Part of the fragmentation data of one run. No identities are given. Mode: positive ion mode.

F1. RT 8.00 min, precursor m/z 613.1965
pic 123.117 / 2 | pic 313.275 / 34 | pic 314.282 / 5 | pic 339.291 / 31 | pic 339.315 / 3 | pic 340.294 / 5 | pic 448.992 / 3 | pic 577.518 / 100 | pic 578.520 / 29 | pic 595.534 / 6

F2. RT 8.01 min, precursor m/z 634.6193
pic 252.274 / 25 | pic 264.269 / 63 | pic 266.213 / 3 | pic 268.271 / 6 | pic 282.294 / 6 | pic 321.210 / 6 | pic 604.595 / 13 | pic 604.617 / 6 | pic 616.604 / 77 | pic 616.630 / 38 | pic 634.618 / 100

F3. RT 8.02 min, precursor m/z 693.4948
pic 295.193 / 12 | pic 321.209 / 58 | pic 339.224 / 7 | pic 377.229 / 6 | pic 633.407 / 2 | pic 633.480 / 100 | pic 633.549 / 2

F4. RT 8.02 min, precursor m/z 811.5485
pic 184.073 / 38 | pic 185.076 / 7 | pic 217.017 / 44 | pic 262.254 / 5 | pic 263.256 / 6 | pic 617.179 / 6 | pic 617.513 / 100 | pic 617.575 / 4 | pic 628.540 / 4 | pic 628.592 / 3 | pic 628.604 / 3 | pic 630.613 / 5 | pic 631.624 / 13 | pic 649.629 / 6 | pic 670.584 / 5 | pic 751.582 / 2 | pic 752.587 / 7 | pic 793.671 / 38 | pic 809.019 / 6 | pic 811.546 / 53

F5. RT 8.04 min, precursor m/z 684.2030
pic 147.066 / 2 | pic 207.033 / 3 | pic 221.085 / 6 | pic 267.000 / 3 | pic 281.051 / 4 | pic 295.103 / 2 | pic 324.990 / 1 | pic 341.019 / 19 | pic 355.072 / 14 | pic 359.029 / 1 | pic 400.989 / 3 | pic 429.087 / 35 | pic 475.003 / 1 | pic 489.058 / 1 | pic 667.176 / 1 | pic 684.203 / 100

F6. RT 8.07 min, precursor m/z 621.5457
pic 95.086 / 2 | pic 121.105 / 2 | pic 247.243 / 3 | pic 262.252 / 11 | pic 263.258 / 7 | pic 265.251 / 11 | pic 339.287 / 59 | pic 529.493 / 3 | pic 565.238 / 2 | pic 585.591 / 2 | pic 603.537 / 100 | pic 603.584 / 32 | pic 621.543 / 81

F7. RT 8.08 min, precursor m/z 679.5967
pic 59.064 / 100 | pic 679.602 / 35

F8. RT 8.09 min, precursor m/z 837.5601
pic 217.017 / 14 | pic 643.528 / 55 | pic 654.615 / 58 | pic 778.608 / 100 | pic 835.012 / 2 | pic 837.557 / 19

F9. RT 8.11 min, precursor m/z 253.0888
pic 59.064 / 47 | pic 88.939 / 2 | pic 114.953 / 3 | pic 116.969 / 72 | pic 134.980 / 6 | pic 152.991 / 3 | pic 195.036 / 100 | pic 253.089 / 10

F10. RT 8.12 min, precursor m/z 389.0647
pic 116.969 / 36 | pic 134.978 / 5 | pic 152.989 / 2 | pic 195.036 / 100 | pic 371.056 / 16 | pic 389.067 / 6

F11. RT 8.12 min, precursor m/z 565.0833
pic 116.973 / 4 | pic 195.037 / 30 | pic 268.955 / 4 | pic 310.994 / 3 | pic 329.010 / 16 | pic 353.040 / 4 | pic 371.055 / 100 | pic 565.082 / 12

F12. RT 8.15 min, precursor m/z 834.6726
pic 184.074 / 2 | pic 392.388 / 1 | pic 518.862 / 1 | pic 614.626 / 6 | pic 632.636 / 6 | pic 764.582 / 1 | pic 794.580 / 1 | pic 805.138 / 7 | pic 832.014 / 2 | pic 834.678 / 100

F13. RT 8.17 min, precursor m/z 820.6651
pic 184.073 / 14 | pic 185.079 / 5 | pic 186.077 / 6 | pic 187.083 / 3 | pic 637.652 / 5 | pic 679.633 / 2 | pic 761.632 / 6 | pic 761.653 / 3 | pic 762.603 / 8 | pic 785.667 / 1 | pic 820.661 / 100

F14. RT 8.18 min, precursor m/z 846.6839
pic 184.075 / 21 | pic 186.076 / 1 | pic 530.344 / 1 | pic 530.849 / 3 | pic 547.388 / 2 | pic 605.407 / 1 | pic 614.614 / 2 | pic 637.407 / 1 | pic 638.373 / 1 | pic 641.583 / 1 | pic 654.618 / 1 | pic 758.452 / 1 | pic 787.555 / 1 | pic 788.595 / 3 | pic 788.629 / 6 | pic 788.653 / 4 | pic 788.693 / 4 | pic 817.135 / 3 | pic 829.675 / 1 | pic 838.691 / 4 | pic 844.027 / 2 | pic 846.672 / 100

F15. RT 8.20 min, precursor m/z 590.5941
pic 236.246 / 2 | pic 238.257 / 6 | pic 250.254 / 25 | pic 252.273 / 1 | pic 264.270 / 37 | pic 268.270 / 3 | pic 282.292 / 1 | pic 560.574 / 3 | pic 572.567 / 4 | pic 572.587 / 4 | pic 590.590 / 100

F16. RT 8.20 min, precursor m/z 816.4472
pic 125.000 / 6 | pic 184.074 / 100 | pic 185.077 / 12 | pic 797.685 / 4 | pic 798.688 / 2 | pic 813.133 / 3 | pic 814.119 / 4

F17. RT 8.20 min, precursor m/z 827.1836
pic 184.073 / 15 | pic 614.627 / 1 | pic 615.624 / 4 | pic 633.628 / 2 | pic 654.624 / 2 | pic 655.632 / 6 | pic 778.617 / 14 | pic 779.613 / 3 | pic 797.671 / 3 | pic 815.681 / 8 | pic 815.709 / 22 | pic 816.705 / 15 | pic 827.189 / 100

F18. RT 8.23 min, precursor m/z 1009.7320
pic 184.074 / 14 | pic 815.701 / 100 | pic 1009.731 / 20

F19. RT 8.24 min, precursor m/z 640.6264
pic 195.035 / 25 | pic 264.271 / 3 | pic 282.022 / 3 | pic 282.278 / 9 | pic 318.299 / 4 | pic 340.294 / 4 | pic 605.548 / 14 | pic 622.613 / 52 | pic 622.655 / 3 | pic 623.407 / 4 | pic 640.620 / 100

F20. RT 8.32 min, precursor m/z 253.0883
pic 59.064 / 39 | pic 88.937 / 3 | pic 114.952 / 4 | pic 116.968 / 83 | pic 134.978 / 5 | pic 152.990 / 2 | pic 195.036 / 100 | pic 253.089 / 7

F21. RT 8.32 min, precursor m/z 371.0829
pic 116.968 / 48 | pic 118.983 / 3 | pic 134.978 / 5 | pic 184.856 / 8 | pic 192.894 / 2 | pic 195.036 / 100 | pic 217.027 / 4 | pic 232.994 / 3 | pic 267.002 / 4 | pic 268.950 / 8 | pic 293.009 / 5 | pic 310.998 / 14 | pic 329.007 / 24 | pic 353.040 / 7 | pic 355.080 / 2

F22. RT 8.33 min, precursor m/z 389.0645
pic 116.969 / 35 | pic 134.979 / 6 | pic 195.037 / 100 | pic 329.009 / 2 | pic 371.056 / 16 | pic 389.063 / 5

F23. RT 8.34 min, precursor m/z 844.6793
pic 184.072 / 20 | pic 533.416 / 1 | pic 654.604 / 1 | pic 664.653 / 4 | pic 682.677 / 4 | pic 778.615 / 2 | pic 785.558 / 3 | pic 786.596 / 7 | pic 826.679 / 2 | pic 834.674 / 61 | pic 837.673 / 4 | pic 844.674 / 100

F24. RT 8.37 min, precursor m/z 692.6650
pic 59.064 / 13 | pic 59.087 / 1 | pic 280.269 / 1 | pic 290.283 / 1 | pic 308.308 / 2 | pic 426.394 / 3 | pic 616.603 / 7 | pic 674.643 / 13 | pic 692.660 / 100

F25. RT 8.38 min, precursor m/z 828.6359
pic 116.967 / 3 | pic 184.074 / 100 | pic 195.035 / 28 | pic 264.265 / 5 | pic 645.482 / 16 | pic 645.512 / 11 | pic 687.620 / 5 | pic 687.640 / 6 | pic 768.602 / 5 | pic 769.475 / 12 | pic 769.510 / 5 | pic 794.679 / 3

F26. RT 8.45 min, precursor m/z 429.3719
pic 116.967 / 10 | pic 139.079 / 3 | pic 157.007 / 3 | pic 163.113 / 12 | pic 165.092 / 41 | pic 177.093 / 8 | pic 191.102 / 3 | pic 193.026 / 6 | pic 195.033 / 11 | pic 205.114 / 2 | pic 205.128 / 10 | pic 235.068 / 16 | pic 289.215 / 2 | pic 329.006 / 8 | pic 371.054 / 19 | pic 373.321 / 9 | pic 429.369 / 100

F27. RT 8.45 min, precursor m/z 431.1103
pic 116.969 / 16 | pic 134.978 / 5 | pic 195.036 / 57 | pic 237.084 / 100 | pic 431.115 / 3

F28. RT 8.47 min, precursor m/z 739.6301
pic 59.064 / 11 | pic 59.091 / 1 | pic 370.360 / 3 | pic 739.632 / 100

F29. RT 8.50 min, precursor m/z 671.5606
pic 669.509 / 1 | pic 671.558 / 100

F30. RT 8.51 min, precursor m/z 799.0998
pic 217.018 / 45 | pic 393.029 / 2 | pic 411.046 / 100 | pic 587.055 / 20 | pic 603.164 / 3 | pic 605.045 / 2 | pic 605.074 / 33 | pic 781.076 / 5 | pic 781.097 / 4 | pic 799.102 / 10

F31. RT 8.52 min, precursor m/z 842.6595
pic 116.972 / 14 | pic 124.995 / 2 | pic 159.020 / 2 | pic 184.074 / 16 | pic 195.035 / 88 | pic 630.618 / 7 | pic 782.550 / 3 | pic 842.661 / 100

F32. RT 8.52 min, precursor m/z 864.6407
pic 217.017 / 6 | pic 670.610 / 100 | pic 805.626 / 4 | pic 864.639 / 31

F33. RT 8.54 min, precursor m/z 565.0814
pic 116.968 / 4 | pic 195.034 / 29 | pic 268.947 / 4 | pic 310.999 / 5 | pic 329.007 / 15 | pic 371.054 / 100 | pic 565.086 / 7

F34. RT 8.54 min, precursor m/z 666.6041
pic 139.111 / 3 | pic 337.269 / 8 | pic 339.290 / 20 | pic 367.322 / 39 | pic 369.344 / 3 | pic 484.828 / 6 | pic 631.563 / 100 | pic 648.636 / 12 | pic 666.605 / 24

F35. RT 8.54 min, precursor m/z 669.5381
pic 339.289 / 4 | pic 369.337 / 3 | pic 634.570 / 4 | pic 669.529 / 100

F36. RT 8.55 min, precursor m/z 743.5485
pic 183.057 / 6 | pic 537.379 / 5 | pic 577.409 / 5 | pic 599.449 / 18 | pic 613.474 / 33 | pic 743.556 / 100

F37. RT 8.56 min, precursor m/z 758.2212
pic 147.064 / 2 | pic 207.029 / 1 | pic 221.084 / 4 | pic 265.018 / 1 | pic 281.052 / 17 | pic 295.103 / 1 | pic 299.061 / 1 | pic 326.968 / 2 | pic 341.017 / 7 | pic 355.070 / 6 | pic 359.032 / 1 | pic 369.120 / 1 | pic 415.038 / 6 | pic 429.087 / 8 | pic 475.002 / 1 | pic 503.106 / 14 | pic 755.806 / 1 | pic 758.221 / 100

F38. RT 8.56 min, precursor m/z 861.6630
pic 197.082 / 5 | pic 667.633 / 6 | pic 848.585 / 5 | pic 848.707 / 54 | pic 858.978 / 4 | pic 861.672 / 100

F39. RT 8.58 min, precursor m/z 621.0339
pic 146.871 / 4 | pic 148.888 / 5 | pic 232.987 / 11 | pic 278.285 / 5 | pic 279.291 / 6 | pic 280.287 / 3 | pic 324.909 / 22 | pic 340.906 / 4 | pic 427.012 / 85 | pic 427.048 / 2 | pic 445.026 / 3 | pic 445.048 / 2 | pic 500.929 / 2 | pic 602.594 / 2 | pic 602.633 / 4 | pic 603.032 / 45 | pic 603.065 / 2 | pic 621.039 / 100

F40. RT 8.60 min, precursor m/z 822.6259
pic 184.072 / 5 | pic 217.018 / 7 | pic 549.410 / 4 | pic 549.457 / 5 | pic 628.603 / 37 | pic 628.632 / 9 | pic 658.612 / 3 | pic 670.610 / 1 | pic 762.522 / 2 | pic 763.584 / 4 | pic 763.622 / 4 | pic 792.562 / 5 | pic 804.665 / 3 | pic 805.673 / 1 | pic 822.630 / 100

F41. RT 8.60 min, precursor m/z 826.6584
pic 184.074 / 3 | pic 195.036 / 40 | pic 264.267 / 7 | pic 282.281 / 1 | pic 621.620 / 2 | pic 621.682 / 1 | pic 628.656 / 4 | pic 630.644 / 3 | pic 632.630 / 11 | pic 632.650 / 3 | pic 632.671 / 1 | pic 641.586 / 2 | pic 643.490 / 3 | pic 646.633 / 5 | pic 646.656 / 7 | pic 664.655 / 3 | pic 766.612 / 2 | pic 767.583 / 4 | pic 767.604 / 3 | pic 791.581 / 3 | pic 808.694 / 19 | pic 808.728 / 8 | pic 826.669 / 100

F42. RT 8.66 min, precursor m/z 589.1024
pic 140.984 / 2 | pic 201.044 / 47 | pic 395.072 / 100 | pic 589.107 / 10

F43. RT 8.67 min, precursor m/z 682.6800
pic 184.077 / 10 | pic 264.266 / 7 | pic 619.620 / 8 | pic 658.613 / 100 | pic 658.640 / 3 | pic 682.685 / 39

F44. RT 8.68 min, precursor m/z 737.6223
pic 59.064 / 15 | pic 59.073 / 9 | pic 59.087 / 6 | pic 178.997 / 33 | pic 418.347 / 37 | pic 702.570 / 64 | pic 737.632 / 100

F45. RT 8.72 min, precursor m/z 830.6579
pic 116.968 / 8 | pic 184.073 / 26 | pic 195.036 / 100 | pic 471.069 / 2 | pic 618.616 / 3 | pic 647.496 / 5 | pic 723.340 / 3 | pic 770.590 / 2 | pic 771.509 / 3 | pic 830.653 / 43

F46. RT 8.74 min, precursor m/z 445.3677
pic 55.059 / 2 | pic 83.087 / 4 | pic 123.115 / 1 | pic 139.072 / 6 | pic 147.067 / 1 | pic 149.138 / 5 | pic 165.055 / 1 | pic 189.170 / 3 | pic 221.119 / 7 | pic 251.143 / 5 | pic 280.967 / 2 | pic 289.289 / 15 | pic 307.299 / 20 | pic 341.016 / 15 | pic 341.039 / 7 | pic 387.106 / 8 | pic 403.349 / 12 | pic 417.368 / 8 | pic 427.012 / 14 | pic 428.366 / 4 | pic 429.091 / 8 | pic 445.365 / 100

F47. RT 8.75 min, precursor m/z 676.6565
pic 278.292 / 4 | pic 292.303 / 9 | pic 296.308 / 1 | pic 310.314 / 9 | pic 658.655 / 59 | pic 676.651 / 100

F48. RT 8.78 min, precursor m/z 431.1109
pic 116.968 / 18 | pic 134.979 / 5 | pic 195.036 / 61 | pic 237.082 / 100 | pic 431.110 / 7

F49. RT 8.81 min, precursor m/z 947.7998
pic 59.062 / 1 | pic 59.068 / 1 | pic 469.384 / 3 | pic 485.354 / 1 | pic 502.346 / 1 | pic 503.369 / 12 | pic 519.369 / 1 | pic 681.431 / 1 | pic 808.594 / 1 | pic 862.723 / 1 | pic 887.603 / 1 | pic 889.599 / 1 | pic 911.730 / 4 | pic 944.714 / 1 | pic 947.798 / 100

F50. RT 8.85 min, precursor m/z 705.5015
pic 184.084 / 1 | pic 327.080 / 1 | pic 448.983 / 1 | pic 453.220 / 5 | pic 579.359 / 12 | pic 705.498 / 100

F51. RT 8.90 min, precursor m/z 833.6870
pic 184.073 / 19 | pic 195.036 / 18 | pic 196.039 / 5 | pic 517.329 / 32 | pic 650.518 / 22 | pic 650.576 / 9 | pic 672.628 / 86 | pic 770.593 / 8 | pic 773.420 / 6 | pic 773.573 / 100 | pic 774.512 / 23 | pic 774.579 / 11 | pic 815.552 / 8 | pic 815.662 / 5

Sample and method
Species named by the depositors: Homo sapiens/Rattus norvegicus
Method: QTOF positive mode
Data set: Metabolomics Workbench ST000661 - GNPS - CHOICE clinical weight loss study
